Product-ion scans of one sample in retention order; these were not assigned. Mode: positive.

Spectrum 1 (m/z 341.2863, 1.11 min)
strong (>30%): 265.2015 273.1155 295.9879 296.2195 297.9905 299.8342 317.8635 322.1526 322.8410 323.9302

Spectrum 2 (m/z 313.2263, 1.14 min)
strong (>30%): 157.1555 241.1155 251.1615 271.0209 277.1891 293.1140 295.0500 295.9835 296.3038
medium (5-30%): 227.1468

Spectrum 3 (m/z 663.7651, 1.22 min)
strong (>30%): 551.2729 552.2778 607.3277 608.3365
medium (5-30%): 495.2821 496.2165 497.2683 548.3059 609.2207 644.0950

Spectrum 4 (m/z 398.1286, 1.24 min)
strong (>30%): 158.0221 238.0219 253.1841 308.0871 310.1078 338.1187 363.2612 375.3292 379.3186 380.3504

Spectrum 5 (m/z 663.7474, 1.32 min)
strong (>30%): 551.2443 552.2184 607.2987 608.3339
medium (5-30%): 334.0238 495.2177 496.1918 496.3481 553.2600 647.1042

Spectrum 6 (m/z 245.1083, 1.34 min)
strong (>30%): 120.1220 173.0859 185.0190 193.0434 199.1624 209.0078 215.0043 227.0410
medium (5-30%): 135.0269 225.8656

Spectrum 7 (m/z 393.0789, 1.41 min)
strong (>30%): 148.9681 251.1552 267.1641 268.1746 335.0927 376.3047
medium (5-30%): 173.0032 279.0364 346.2408 363.2095

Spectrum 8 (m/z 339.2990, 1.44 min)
strong (>30%): 215.1781 303.2653 319.9650 321.1863 322.0160
medium (5-30%): 279.1256 287.9903 295.1617 321.3933 322.2476

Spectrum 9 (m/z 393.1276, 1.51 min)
strong (>30%): 148.9906 251.0549 267.1031 268.1442
medium (5-30%): 269.1182 332.0873 335.1866 374.0819 375.1223 377.1263

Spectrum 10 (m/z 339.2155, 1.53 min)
strong (>30%): 221.9612 265.2192 320.1767 321.3695 322.2164
medium (5-30%): 147.1806 198.8913 263.0670 292.1110 303.1979

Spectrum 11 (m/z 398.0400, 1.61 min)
strong (>30%): 147.1326 271.0219 273.0360 310.0247 327.2865 337.1751 338.1996 363.2177 364.1521 379.9290

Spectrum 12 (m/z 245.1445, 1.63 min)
strong (>30%): 173.1726 185.0425 199.0602 200.0844 201.0484 209.0102 217.1222 227.0403
medium (5-30%): 112.9909 131.0488

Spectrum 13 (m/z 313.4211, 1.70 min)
strong (>30%): 109.0625 177.0236 215.1156 257.1823 267.2001 283.9285 294.9720 295.2919 296.2900 297.0793

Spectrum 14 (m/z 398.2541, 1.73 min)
strong (>30%): 267.9517 310.0620 338.1313 363.1147 364.3303 374.9305 378.3417 379.1057 379.9485 380.1350

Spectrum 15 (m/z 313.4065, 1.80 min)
strong (>30%): 239.2790 257.0535 267.2023 268.9280 294.1239
medium (5-30%): 153.0531 172.1094 224.9655 254.2405 296.0612

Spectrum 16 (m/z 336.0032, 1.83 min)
strong (>30%): 191.9281 222.0773 237.9426 255.9492 260.0804 306.0962 315.9698 317.0353 319.1126 331.0576

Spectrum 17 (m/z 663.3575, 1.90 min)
strong (>30%): 551.3274 552.2954 607.3569 608.2971
medium (5-30%): 334.0844 336.1042 495.1852 496.2722 644.0314 647.2758

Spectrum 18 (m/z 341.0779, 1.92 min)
strong (>30%): 111.1353 247.0907 249.1949 264.0402 265.2125 270.0228 282.0383 283.0583 322.8702 323.2537

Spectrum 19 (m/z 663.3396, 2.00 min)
strong (>30%): 551.2611 552.2542 607.2451 607.4196
medium (5-30%): 334.1142 495.2057 496.2498 575.8048 588.2278 608.2495

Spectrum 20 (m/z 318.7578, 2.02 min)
strong (>30%): 211.0274 301.0675
medium (5-30%): 180.9325 190.0726 265.0294 283.0119 296.8658 299.0158 300.2684 302.0974

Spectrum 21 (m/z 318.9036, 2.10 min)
strong (>30%): 299.0810 301.0853 302.0254
medium (5-30%): 211.0356 248.9141 273.8974 283.0663 284.0665 293.1156 300.2701

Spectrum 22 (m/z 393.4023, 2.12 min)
strong (>30%): 251.1881 268.1429 269.0789 374.0923 375.9636
medium (5-30%): 199.0535 253.0899 267.1152 334.0737 376.1686

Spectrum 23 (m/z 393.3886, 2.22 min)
strong (>30%): 268.1210 269.1167 376.3082
medium (5-30%): 151.1470 295.1785 333.0846 335.1339 348.1046 371.9004 377.2880

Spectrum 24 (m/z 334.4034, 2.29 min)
strong (>30%): 184.0376 242.9610 280.0970 286.8662 314.1079 315.1840 315.8887 316.8987
medium (5-30%): 249.9397 328.0095

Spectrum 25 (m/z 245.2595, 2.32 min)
strong (>30%): 120.0568 185.0162 199.1276 227.0305
medium (5-30%): 131.0821 161.0795 171.0845 185.2022 186.1684 189.0975

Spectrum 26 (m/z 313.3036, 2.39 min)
strong (>30%): 108.9851 194.0804 213.0783 214.0843 227.0798 257.0465 257.2491 277.1822 293.2305 295.0826

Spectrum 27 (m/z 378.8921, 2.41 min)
strong (>30%): 159.1074 252.1340 331.0584 334.1592 339.1278
medium (5-30%): 253.2087 254.1808 266.0533 293.1630 362.0515

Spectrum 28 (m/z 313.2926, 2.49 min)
strong (>30%): 123.0834 137.0221 227.0183 228.0648 257.2443 267.1112 281.0847 293.1761 295.1193 296.2865

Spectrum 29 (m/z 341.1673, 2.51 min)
strong (>30%): 134.9903 139.1780 165.0545 241.0965 249.0824 271.1157 313.8072 322.0877 323.2543 339.2058

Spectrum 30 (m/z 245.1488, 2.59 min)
strong (>30%): 102.1062 199.0774 215.1007 225.0192 226.1571 227.0728
medium (5-30%): 163.0042 186.2155 203.0532 229.0530

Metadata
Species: Fungi
MS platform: amaZon X
Preparation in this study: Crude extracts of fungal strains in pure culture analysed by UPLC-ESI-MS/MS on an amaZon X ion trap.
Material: crude extract of pure fungal culture
Method: UPLC-ESI-MS/MS, amaZon X
Setting: root endosphere isolate
Dataset: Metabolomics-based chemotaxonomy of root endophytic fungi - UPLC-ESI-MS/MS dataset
